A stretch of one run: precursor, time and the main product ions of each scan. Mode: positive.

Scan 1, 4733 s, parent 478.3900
337.325	6%;
361.093	14%;
371.260	8%;
374.266	5%;
378.210	6%;
391.343	5%;
393.347	6%;
404.362	6%;
417.507	8%;
418.228	43%;
419.207	31%;
420.068	25%;
421.105	7%;
433.339	17%;
434.275	12%;
435.212	10%;
436.336	14%;
437.294	6%;
442.417	7%;
443.428	13%;
460.323	100%;
461.333	82%

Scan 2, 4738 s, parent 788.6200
184.009	100%;
185.126	4%;
326.402	1%;
504.498	1%;
506.328	4%;
524.326	3%;
531.944	2%;
603.605	37%;
647.463	1%;
675.891	1%;
684.378	1%;
685.594	1%;
703.477	4%;
725.700	1%;
728.632	3%;
730.252	3%;
745.623	2%;
746.975	1%;
752.847	2%;
769.895	5%;
770.840	15%;
771.850	4%

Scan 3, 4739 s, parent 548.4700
253.174	6%;
306.232	10%;
362.208	6%;
379.333	7%;
418.387	8%;
446.527	8%;
461.327	8%;
471.402	10%;
472.383	9%;
474.347	11%;
475.531	58%;
488.318	20%;
489.393	20%;
490.494	9%;
491.448	6%;
503.355	6%;
505.385	7%;
512.331	6%;
513.453	16%;
518.431	6%;
530.569	100%;
531.515	87%

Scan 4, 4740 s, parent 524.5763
268.274	14%;
451.228	5%;
464.390	15%;
465.338	12%;
466.324	8%;
467.318	7%;
479.282	5%;
481.334	7%;
489.438	6%;
506.549	100%;
507.578	60%

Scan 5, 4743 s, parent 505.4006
203.173	6%;
281.199	6%;
283.134	6%;
347.253	7%;
355.270	7%;
385.240	5%;
417.410	12%;
419.441	7%;
420.345	11%;
434.237	6%;
445.253	24%;
446.222	10%;
447.488	23%;
448.215	8%;
461.407	6%;
462.259	8%;
463.303	16%;
487.425	100%;
488.418	19%;
489.128	6%;
496.880	11%;
497.543	5%

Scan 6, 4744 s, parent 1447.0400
575.656	26%;
576.530	24%;
827.766	12%;
853.505	40%;
854.694	64%;
868.659	16%;
869.777	16%;
871.579	100%;
872.641	100%;
873.469	45%;
1100.207	11%;
1131.178	18%;
1209.240	16%;
1292.760	17%;
1308.643	12%;
1343.433	14%;
1386.163	35%;
1387.418	16%;
1401.268	12%;
1415.683	21%;
1428.521	20%;
1429.556	17%

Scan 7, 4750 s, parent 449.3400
141.130	21%;
142.167	18%;
287.285	5%;
289.000	12%;
290.215	28%;
291.247	30%;
307.141	8%;
308.272	10%;
309.242	9%;
350.287	5%;
373.303	7%;
376.390	5%;
388.322	5%;
389.370	27%;
390.391	4%;
391.259	9%;
403.371	5%;
405.229	6%;
413.479	6%;
419.151	6%;
430.744	4%;
431.408	100%

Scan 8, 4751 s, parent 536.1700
149.045	37%;
167.056	15%;
221.085	8%;
223.064	9%;
239.095	6%;
281.052	49%;
299.062	100%;
302.909	4%;
320.920	13%;
322.915	5%;
341.019	5%;
344.977	13%;
358.844	6%;
359.029	17%;
415.037	51%;
417.858	29%;
433.851	4%;
434.861	5%;
451.863	8%;
476.871	63%;
477.874	5%;
503.108	8%

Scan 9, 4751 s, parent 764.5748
102.128	90%;
118.124	7%;
119.125	6%;
123.032	6%;
164.008	12%;
167.151	7%;
184.074	100%;
185.078	22%;
186.077	22%;
253.318	7%;
301.312	10%;
445.400	8%;
491.074	8%;
546.866	7%;
623.498	19%;
648.403	7%;
701.598	7%;
715.500	8%;
730.249	7%

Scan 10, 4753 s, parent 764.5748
184.074	9%;
465.423	11%;
492.967	11%;
507.254	13%;
532.305	13%;
560.459	14%;
579.749	10%;
605.606	10%;
623.699	32%;
640.584	17%;
679.385	14%;
680.535	15%;
704.591	41%;
705.509	24%;
706.617	14%;
721.625	41%;
722.524	13%;
728.939	12%;
735.000	16%;
746.638	100%;
747.762	33%;
753.117	12%

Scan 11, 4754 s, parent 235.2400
95.086	1%;
105.034	3%;
109.102	1%;
113.060	1%;
118.123	100%;
119.086	1%;
123.117	1%;
132.139	2%;
132.963	2%;
156.999	3%;
175.112	1%;
175.148	1%;
175.985	1%;
179.107	4%;
193.021	11%;
193.123	2%;
207.080	4%;
217.160	1%;
217.195	4%

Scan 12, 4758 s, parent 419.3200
91.054	1%;
117.070	13%;
137.058	1%;
149.023	18%;
263.902	1%;
335.831	2%;
359.830	3%;
360.839	100%;
377.841	2%;
378.849	4%

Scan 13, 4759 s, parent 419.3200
127.128	55%;
141.172	5%;
149.082	24%;
193.217	6%;
221.135	6%;
274.303	13%;
275.158	100%;
289.208	5%;
293.211	37%;
297.202	16%;
317.168	5%;
341.305	4%;
345.314	6%;
359.216	18%;
360.205	8%;
361.120	14%;
363.110	7%;
375.373	5%;
377.265	6%;
383.996	5%;
401.344	59%;
402.477	17%

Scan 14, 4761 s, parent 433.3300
95.086	2%;
98.984	100%;
109.101	2%;
123.042	1%;
123.117	1%;
133.085	1%;
137.132	1%;
149.024	5%;
154.120	1%;
155.156	1%;
197.080	1%;
208.953	12%;
210.950	14%;
303.378	1%;
392.851	2%

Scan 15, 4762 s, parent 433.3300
127.110	24%;
141.097	21%;
149.069	7%;
211.002	13%;
274.248	6%;
275.204	44%;
289.127	48%;
293.325	12%;
307.256	15%;
318.997	14%;
320.944	100%;
322.136	10%;
322.954	78%;
345.209	8%;
373.263	32%;
375.281	12%;
389.304	7%;
390.202	8%;
391.339	8%;
414.736	6%;
415.348	52%;
416.282	37%

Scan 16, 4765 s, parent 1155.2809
473.806	16%;
542.219	17%;
594.806	16%;
673.721	27%;
701.566	35%;
773.563	15%;
782.707	17%;
851.781	33%;
854.566	17%;
975.240	15%;
994.889	17%;
1070.878	21%;
1093.263	16%;
1095.029	56%;
1096.500	54%;
1102.219	20%;
1113.290	32%;
1119.117	16%;
1123.335	27%;
1132.402	15%;
1137.454	100%;
1138.455	56%

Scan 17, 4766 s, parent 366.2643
249.134	6%;
250.209	5%;
253.219	7%;
254.292	6%;
266.962	7%;
277.171	8%;
279.145	6%;
280.208	6%;
290.230	6%;
293.281	6%;
295.138	6%;
306.268	46%;
307.246	9%;
308.246	25%;
309.181	6%;
322.265	15%;
323.170	10%;
324.252	10%;
336.163	7%;
348.323	100%;
349.267	40%;
350.096	8%

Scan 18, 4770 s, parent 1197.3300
575.105	33%;
716.768	15%;
764.739	12%;
808.572	18%;
863.795	12%;
866.950	20%;
880.872	14%;
909.845	13%;
915.802	12%;
1073.868	13%;
1074.629	17%;
1084.357	15%;
1091.213	19%;
1137.075	20%;
1138.015	21%;
1145.231	18%;
1155.464	19%;
1159.519	22%;
1162.981	15%;
1166.726	19%;
1179.411	100%;
1181.479	21%

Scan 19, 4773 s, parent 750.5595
163.938	3%;
361.374	7%;
386.821	6%;
390.373	32%;
412.310	15%;
495.446	3%;
517.888	3%;
580.490	3%;
587.750	5%;
609.790	5%;
626.708	23%;
627.610	10%;
652.673	6%;
665.392	3%;
689.674	4%;
690.773	8%;
691.728	5%;
706.122	3%;
707.578	100%;
708.530	5%;
732.676	35%;
733.725	5%

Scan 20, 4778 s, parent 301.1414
129.174	5%;
163.086	4%;
171.878	8%;
181.176	4%;
186.235	10%;
200.178	9%;
214.068	3%;
227.223	9%;
230.190	5%;
237.161	7%;
238.210	9%;
239.172	6%;
241.239	40%;
242.301	12%;
244.218	4%;
245.239	8%;
255.300	18%;
258.239	10%;
265.271	3%;
273.009	5%;
274.071	5%;
283.279	100%

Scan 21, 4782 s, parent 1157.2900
759.887	14%;
772.666	18%;
808.869	14%;
809.772	12%;
824.854	11%;
935.205	14%;
974.093	25%;
979.955	12%;
984.079	12%;
998.138	15%;
1035.202	15%;
1036.871	13%;
1046.870	20%;
1072.962	30%;
1097.584	47%;
1098.951	17%;
1100.043	24%;
1101.367	19%;
1114.540	25%;
1130.213	12%;
1139.341	100%;
1140.233	57%

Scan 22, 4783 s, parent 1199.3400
588.528	26%;
638.748	25%;
659.706	23%;
754.226	27%;
804.821	46%;
806.908	49%;
909.230	29%;
932.920	26%;
946.403	51%;
967.762	34%;
1000.083	40%;
1021.491	29%;
1045.070	37%;
1051.065	28%;
1114.907	39%;
1125.156	30%;
1136.533	38%;
1139.358	98%;
1141.947	36%;
1152.297	32%;
1160.780	31%;
1181.637	100%

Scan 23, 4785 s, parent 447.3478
85.099	13%;
99.105	12%;
141.062	53%;
148.978	5%;
287.306	2%;
289.095	100%;
290.240	1%;
307.193	23%;
387.173	2%;
389.376	1%;
429.357	3%;
430.197	1%;
431.155	6%

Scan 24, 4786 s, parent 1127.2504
482.367	14%;
527.538	18%;
562.840	13%;
767.719	19%;
791.682	10%;
878.226	9%;
1040.094	8%;
1042.763	22%;
1049.584	15%;
1055.971	18%;
1067.450	24%;
1068.123	11%;
1069.175	14%;
1083.297	9%;
1091.246	14%;
1093.714	29%;
1095.624	9%;
1100.736	11%;
1109.241	100%;
1110.238	21%;
1111.277	10%;
1118.389	25%

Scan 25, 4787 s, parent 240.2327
100.092	34%;
114.121	1%;
141.142	6%;
142.066	1%;
164.164	7%;
180.080	5%;
181.158	100%;
182.049	4%;
194.183	2%;
198.205	5%;
212.128	1%;
222.238	12%;
223.281	8%

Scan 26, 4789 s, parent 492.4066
366.366	6%;
374.259	5%;
379.074	6%;
390.143	6%;
393.398	5%;
402.392	4%;
404.385	5%;
405.380	6%;
429.427	5%;
432.143	27%;
433.253	18%;
434.434	8%;
445.916	6%;
447.413	100%;
448.498	9%;
450.534	6%;
456.457	10%;
457.481	6%;
458.428	5%;
474.421	60%;
475.362	39%;
483.924	9%

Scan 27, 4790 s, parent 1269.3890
546.497	9%;
560.426	7%;
626.332	5%;
666.714	6%;
668.740	8%;
679.633	5%;
888.052	7%;
900.824	9%;
922.057	7%;
1011.276	5%;
1049.590	5%;
1060.050	8%;
1107.878	5%;
1108.979	9%;
1147.218	5%;
1148.510	11%;
1184.240	11%;
1195.633	12%;
1197.535	6%;
1209.356	14%;
1251.485	28%;
1252.543	100%

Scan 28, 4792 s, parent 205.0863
109.114	4%;
117.097	5%;
119.065	2%;
144.999	8%;
146.079	3%;
149.053	100%;
162.018	2%;
163.162	7%;
179.030	4%;
187.131	46%;
188.810	15%

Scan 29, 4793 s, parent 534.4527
117.035	6%;
138.005	5%;
153.908	5%;
153.923	6%;
273.147	5%;
286.956	6%;
288.910	26%;
300.911	13%;
306.921	21%;
317.912	9%;
318.923	12%;
322.915	18%;
347.924	24%;
360.836	10%;
390.855	8%;
415.862	47%;
416.863	11%;
433.873	13%;
474.873	100%;
475.872	24%;
492.884	48%;
493.885	15%

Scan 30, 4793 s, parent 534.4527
329.170	10%;
415.881	29%;
417.052	14%;
418.187	8%;
433.896	18%;
446.318	12%;
449.301	18%;
459.375	11%;
473.564	12%;
474.434	42%;
475.119	43%;
475.921	12%;
477.680	7%;
489.276	6%;
490.555	13%;
491.350	6%;
492.381	10%;
498.455	15%;
499.457	12%;
516.525	100%;
517.496	53%;
518.556	13%

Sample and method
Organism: Homo sapiens
Instrument: LTQ Orbitrap Velos
Study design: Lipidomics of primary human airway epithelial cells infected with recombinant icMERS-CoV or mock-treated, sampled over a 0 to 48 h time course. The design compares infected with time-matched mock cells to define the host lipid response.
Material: primary human airway epithelial cells
Extract: MPLEx chloroform/methanol, lipid phase
Time: 0 h
Treatment: mock infection
Method: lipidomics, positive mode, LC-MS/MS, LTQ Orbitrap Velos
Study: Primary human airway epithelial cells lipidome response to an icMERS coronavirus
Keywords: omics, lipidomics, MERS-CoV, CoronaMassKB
